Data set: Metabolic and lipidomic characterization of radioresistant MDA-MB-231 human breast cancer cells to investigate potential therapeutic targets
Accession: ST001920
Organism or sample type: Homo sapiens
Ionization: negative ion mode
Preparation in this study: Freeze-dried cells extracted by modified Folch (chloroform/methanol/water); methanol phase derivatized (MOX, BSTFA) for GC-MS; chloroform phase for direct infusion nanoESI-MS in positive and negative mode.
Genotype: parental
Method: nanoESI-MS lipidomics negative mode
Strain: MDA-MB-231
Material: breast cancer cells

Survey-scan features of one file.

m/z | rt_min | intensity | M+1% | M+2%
835.7 | 0.72 | 4.4e3 | - | -
552.2 | 0.72 | 3.4e3 | - | -
1060.3 | 0.72 | 2.8e3 | - | -
1063.3 | 0.72 | 2.8e3 | - | -
775.6 | 0.72 | 3.2e3 | - | -
641.0 | 0.72 | 2.5e3 | - | -
819.6 | 0.72 | 2.5e3 | - | -
630.9 | 0.72 | 2.7e3 | - | -
864.6 | 0.73 | 3.4e3 | - | -
721.5 | 0.73 | 2.6e3 | - | -
576.1 | 0.73 | 3.8e3 | - | -
556.5 | 0.73 | 3.2e3 | - | -
1067.6 | 0.73 | 3.0e3 | - | -
776.5 | 0.73 | 2.9e3 | - | -
509.8 | 0.73 | 2.5e3 | - | -
595.3 | 0.73 | 5.7e3 | - | -
578.4 | 0.73 | 5.4e3 | - | -
790.5 | 0.73 | 5.3e3 | - | -
583.3 | 0.73 | 5.0e3 | - | -
777.6 | 0.73 | 3.1e3 | - | -
787.9 | 0.73 | 5.9e3 | - | -
610.6 | 0.73 | 5.6e3 | - | -
558.4 | 0.73 | 5.5e3 | - | -
748.6 | 0.73 | 4.3e3 | 62 | -
790.0 | 0.73 | 3.1e3 | - | -
581.4 | 0.73 | 2.4e3 | - | -
509.0 | 0.74 | 5.2e3 | - | -
582.7 | 0.74 | 5.1e3 | - | -
588.6 | 0.74 | 3.2e3 | - | -
719.8 | 0.74 | 3.0e3 | - | -
627.1 | 0.74 | 2.4e3 | - | -
611.1 | 0.74 | 5.7e3 | - | -
818.4 | 0.74 | 4.8e3 | 64 | -
593.3 | 0.74 | 3.7e3 | - | -
1040.4 | 0.74 | 3.6e3 | - | -
816.5 | 0.74 | 2.6e3 | 69 | -
785.1 | 0.74 | 5.1e3 | - | -
576.2 | 0.74 | 4.0e3 | - | -
863.5 | 0.74 | 3.7e3 | - | -
888.6 | 0.74 | 3.3e3 | - | -
1068.3 | 0.74 | 2.5e3 | 74 | -
831.8 | 0.74 | 2.4e3 | - | -
567.3 | 0.74 | 4.4e3 | - | -
1040.7 | 0.74 | 3.3e3 | - | -
836.8 | 0.74 | 2.8e3 | - | -
844.5 | 0.74 | 2.6e3 | - | -
576.6 | 0.74 | 2.6e3 | - | -
791.4 | 0.74 | 2.3e3 | - | -
718.6 | 0.74 | 4.0e3 | - | -
1012.5 | 0.74 | 2.4e3 | - | -
607.2 | 0.75 | 4.4e3 | - | -
861.6 | 0.75 | 3.5e3 | 70 | -
533.2 | 0.75 | 3.4e3 | - | -
579.2 | 0.75 | 2.8e3 | - | -
581.9 | 0.75 | 2.7e3 | - | -
579.5 | 0.75 | 2.4e3 | - | -
835.6 | 0.75 | 5.2e3 | - | -
761.3 | 0.75 | 4.9e3 | - | -
640.1 | 0.75 | 3.2e3 | - | -
837.6 | 0.75 | 3.1e3 | 78 | -
1038.8 | 0.75 | 2.3e3 | - | -
747.7 | 0.75 | 6.2e3 | 69 | -
807.8 | 0.75 | 5.9e3 | - | -
538.1 | 0.75 | 4.9e3 | - | -
592.2 | 0.75 | 4.9e3 | - | -
580.3 | 0.75 | 4.1e3 | - | -
784.8 | 0.75 | 4.0e3 | - | -
615.6 | 0.75 | 3.7e3 | - | -
614.3 | 0.75 | 3.5e3 | - | -
819.4 | 0.75 | 3.1e3 | - | -
632.3 | 0.75 | 3.0e3 | - | -
510.6 | 0.75 | 3.0e3 | - | -
889.6 | 0.75 | 2.9e3 | - | -
1063.6 | 0.75 | 2.7e3 | - | -
774.6 | 0.75 | 2.6e3 | - | -
789.4 | 0.75 | 5.8e3 | - | -
557.2 | 0.75 | 3.9e3 | - | -
600.0 | 0.75 | 3.4e3 | - | -
818.7 | 0.75 | 3.0e3 | - | -
812.7 | 0.75 | 2.5e3 | 72 | -
565.9 | 0.75 | 6.0e3 | - | -
598.2 | 0.75 | 3.0e3 | - | -
719.6 | 0.75 | 2.9e3 | - | -
610.0 | 0.76 | 5.7e3 | - | -
588.1 | 0.76 | 4.3e3 | - | -
784.5 | 0.76 | 3.8e3 | - | -
618.1 | 0.76 | 3.3e3 | - | -
634.3 | 0.76 | 2.7e3 | - | -
598.6 | 0.76 | 2.6e3 | - | -
750.6 | 0.76 | 2.5e3 | - | -
750.8 | 0.76 | 2.5e3 | - | -
578.1 | 0.76 | 6.5e3 | 49 | -
595.1 | 0.76 | 5.4e3 | - | -
836.5 | 0.76 | 4.4e3 | - | -
550.2 | 0.76 | 4.1e3 | - | -
888.6 | 0.76 | 3.6e3 | - | -
844.6 | 0.76 | 3.1e3 | - | -
819.7 | 0.76 | 2.7e3 | 72 | -
592.9 | 0.76 | 2.6e3 | - | -
913.5 | 0.76 | 2.5e3 | - | -
